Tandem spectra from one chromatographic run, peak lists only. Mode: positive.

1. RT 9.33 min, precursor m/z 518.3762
173.036=75; 231.270=89; 249.066=323; 250.074=100; 305.132=321; 306.127=79; 336.006=65; 361.104=67; 361.193=514; 362.198=81; 410.181=94; 417.254=307; 418.250=71; 425.969=59; 473.315=1000; 474.320=156; 480.653=71; 515.350=100; 516.226=63; 516.354=134; 516.662=126; 518.371=516

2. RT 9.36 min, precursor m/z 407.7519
86.098=310; 87.099=250; 124.998=341; 130.997=224; 136.999=172; 143.002=254; 160.004=155; 163.018=336; 170.996=280; 184.070=177; 189.006=233; 225.048=302; 239.057=207; 281.108=147; 334.172=224; 335.153=151; 337.131=194; 337.164=1000; 338.163=453; 339.168=561; 352.179=194; 407.751=241

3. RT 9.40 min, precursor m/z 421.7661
86.094=287; 135.118=257; 163.014=297; 166.070=248; 174.980=346; 181.050=426; 182.003=277; 184.073=525; 184.891=277; 207.066=257; 219.027=267; 284.817=416; 319.197=277; 334.167=782; 335.159=485; 337.168=1000; 338.176=436; 339.166=366; 364.698=307; 399.769=257; 400.245=337; 419.278=297

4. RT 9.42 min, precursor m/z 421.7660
86.098=222; 156.962=107; 156.999=111; 163.014=126; 167.044=157; 174.991=180; 176.979=111; 178.050=115; 181.033=123; 184.954=115; 189.012=176; 191.007=115; 194.015=165; 216.036=123; 237.110=107; 323.074=111; 337.169=1000; 338.176=119; 339.170=107; 398.761=226; 398.886=142; 421.762=395

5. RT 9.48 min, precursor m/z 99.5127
74.937=358; 88.006=821; 97.011=1000; 98.009=448

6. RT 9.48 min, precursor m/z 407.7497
143.006=350; 144.997=219; 157.021=209; 163.017=306; 167.970=151; 184.072=1000; 189.006=335; 199.003=165; 203.019=257; 219.028=146; 225.045=267; 227.039=330; 229.035=228; 239.053=238; 334.174=330; 337.172=820; 338.178=189; 339.169=238; 352.179=204; 353.193=209; 360.326=160; 382.058=155

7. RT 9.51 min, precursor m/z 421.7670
81.068=309; 142.994=412; 156.997=495; 160.798=320; 167.042=330; 174.989=443; 184.072=309; 189.008=330; 192.036=371; 201.002=402; 203.025=402; 221.006=309; 224.000=351; 239.054=423; 240.108=309; 243.050=443; 334.179=402; 337.163=1000; 339.170=629; 340.165=381; 341.177=351; 399.756=309

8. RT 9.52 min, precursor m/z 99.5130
76.933=326; 78.996=255; 88.005=827; 97.012=1000

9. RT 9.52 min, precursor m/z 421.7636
86.096=340; 124.999=301; 143.005=282; 174.989=250; 175.028=205; 184.075=744; 202.010=212; 239.056=173; 241.029=192; 241.081=179; 243.059=359; 279.095=301; 321.140=179; 333.124=231; 336.017=173; 337.132=179; 337.170=1000; 338.171=327; 339.156=558; 345.671=224; 357.195=256; 395.224=199

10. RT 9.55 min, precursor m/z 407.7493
85.100=108; 151.015=105; 157.016=129; 163.017=108; 174.993=129; 181.024=129; 184.073=234; 185.074=108; 189.006=197; 203.019=108; 225.043=120; 243.057=123; 258.011=108; 270.015=120; 282.012=126; 294.105=117; 335.132=105; 337.172=1000; 338.168=178; 339.161=182; 380.712=105; 407.744=246

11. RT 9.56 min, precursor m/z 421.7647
86.097=255; 95.092=184; 140.985=141; 163.018=231; 184.961=146; 189.004=269; 191.002=231; 192.000=137; 195.065=236; 202.996=175; 203.025=274; 253.073=141; 281.197=141; 287.187=160; 307.091=132; 334.167=250; 337.168=1000; 338.172=236; 340.173=141; 351.690=156; 362.162=137; 395.241=160

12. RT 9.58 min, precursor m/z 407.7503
86.100=144; 169.050=107; 173.030=147; 174.985=154; 184.078=187; 186.989=104; 189.006=130; 203.024=244; 227.040=134; 233.173=107; 264.260=127; 321.768=110; 334.172=314; 337.134=117; 337.168=1000; 338.159=104; 339.164=301; 354.192=104; 376.279=110; 394.250=130; 405.179=144; 407.749=264

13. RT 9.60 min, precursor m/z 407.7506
156.996=113; 163.017=348; 169.011=113; 184.074=457; 185.057=140; 189.009=131; 199.938=131; 211.059=113; 217.034=145; 225.047=276; 227.069=145; 256.957=186; 293.009=177; 307.244=127; 332.831=118; 337.168=1000; 338.171=267; 339.155=127; 349.168=204; 390.212=118; 393.376=122; 402.945=127

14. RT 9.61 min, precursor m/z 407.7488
86.095=496; 111.123=294; 124.998=655; 133.060=286; 141.988=277; 143.004=386; 163.017=361; 184.074=471; 187.002=386; 189.011=555; 191.015=454; 201.000=277; 203.018=328; 211.029=302; 214.018=311; 334.171=479; 335.144=286; 337.167=1000; 339.164=311; 340.060=302; 364.226=336; 407.749=874

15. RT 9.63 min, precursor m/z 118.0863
104.939=57; 118.086=1000

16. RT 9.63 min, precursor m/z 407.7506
86.093=348; 125.000=420; 159.032=210; 162.914=275; 163.019=232; 175.029=239; 181.025=232; 181.055=232; 184.075=478; 189.003=551; 239.056=290; 247.105=210; 264.276=442; 322.235=217; 337.162=1000; 339.164=312; 341.166=283; 352.160=297; 384.771=254; 385.782=225; 405.179=398; 407.750=304

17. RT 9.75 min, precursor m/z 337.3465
80.945=63; 81.070=171; 109.099=108; 111.123=122; 127.144=59; 139.035=101; 141.162=52; 146.993=94; 184.078=38; 192.041=129; 249.256=98; 267.265=73; 319.339=122; 337.348=1000

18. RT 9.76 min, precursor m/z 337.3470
85.105=103; 95.070=78; 97.064=74; 108.993=78; 117.957=95; 121.105=103; 184.114=107; 205.074=70; 213.156=58; 233.898=86; 238.880=95; 247.095=86; 268.292=66; 270.320=91; 279.237=82; 298.316=148; 314.811=115; 337.348=1000

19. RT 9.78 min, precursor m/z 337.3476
81.062=41; 85.102=61; 109.098=43; 123.116=79; 139.075=48; 169.011=43; 171.033=71; 184.071=51; 197.189=51; 209.052=41; 241.050=41; 249.036=79; 273.024=51; 276.883=41; 281.329=48; 282.077=30; 290.866=28; 308.903=41; 337.348=1000

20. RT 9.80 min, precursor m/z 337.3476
95.087=77; 109.092=73; 114.078=61; 144.080=105; 158.132=89; 179.048=67; 184.890=51; 188.987=102; 219.210=61; 245.046=80; 282.105=118; 291.153=99; 298.309=64; 311.855=67; 313.876=38; 319.327=77; 337.350=1000

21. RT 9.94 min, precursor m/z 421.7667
85.100=269; 86.098=242; 127.149=263; 131.001=177; 131.084=183; 133.975=188; 137.131=183; 149.025=344; 163.014=274; 166.014=151; 177.021=204; 180.959=269; 184.074=344; 184.981=156; 188.999=312; 195.018=167; 213.030=161; 264.273=156; 306.686=183; 337.165=1000; 338.178=349; 420.055=156

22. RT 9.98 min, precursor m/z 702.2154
184.073=271; 223.064=820; 224.065=199; 225.043=449; 281.050=193; 283.035=175; 285.011=522; 299.062=820; 300.060=151; 355.070=734; 356.068=173; 359.029=460; 360.030=168; 361.029=159; 371.102=1000; 372.104=421; 429.091=323; 430.086=144; 445.120=468; 446.125=186; 698.950=161; 699.449=183

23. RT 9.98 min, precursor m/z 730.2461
184.073=852; 704.462=41; 727.474=1000; 727.973=774; 728.472=379; 730.246=76

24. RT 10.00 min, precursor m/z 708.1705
87.044=71; 108.083=32; 184.072=61; 223.065=53; 225.041=36; 226.039=41; 227.027=34; 270.979=37; 285.014=39; 286.016=54; 355.083=30; 356.073=57; 357.059=61; 358.058=29; 359.035=48; 361.019=52; 372.093=44; 373.096=45; 374.099=43; 431.078=37; 449.103=41; 708.171=1000

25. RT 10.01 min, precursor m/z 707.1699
184.071=82; 224.071=58; 225.042=44; 226.046=48; 285.015=58; 287.005=37; 299.065=87; 300.068=72; 301.060=52; 355.070=65; 356.074=56; 357.066=58; 359.028=50; 371.103=60; 372.095=87; 373.095=61; 375.088=38; 445.122=63; 447.114=48; 703.575=44; 705.463=40; 707.169=1000

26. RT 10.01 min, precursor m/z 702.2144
167.057=204; 184.072=183; 223.066=513; 225.043=320; 281.047=169; 285.012=336; 297.087=224; 299.064=675; 300.065=176; 301.060=147; 355.072=1000; 356.069=203; 359.029=451; 360.029=240; 371.102=869; 372.106=290; 373.100=146; 429.092=316; 431.084=167; 445.119=373; 698.953=155; 699.458=231

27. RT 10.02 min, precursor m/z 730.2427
125.002=96; 184.043=51; 184.074=1000; 185.079=89; 675.452=42; 704.976=49; 727.473=947; 727.971=809; 728.475=395

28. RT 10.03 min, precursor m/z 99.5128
89.005=274; 97.011=1000; 99.511=726

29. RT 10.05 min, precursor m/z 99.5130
90.512=302; 97.009=824; 98.006=191; 99.512=1000

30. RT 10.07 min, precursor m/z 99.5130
80.934=85; 88.005=202; 96.981=128; 97.010=1000

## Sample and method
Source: Mus musculus
MS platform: Bruker impact HD (Q-TOF)
Time: embryonic day 17.5
Material: serum
Dataset: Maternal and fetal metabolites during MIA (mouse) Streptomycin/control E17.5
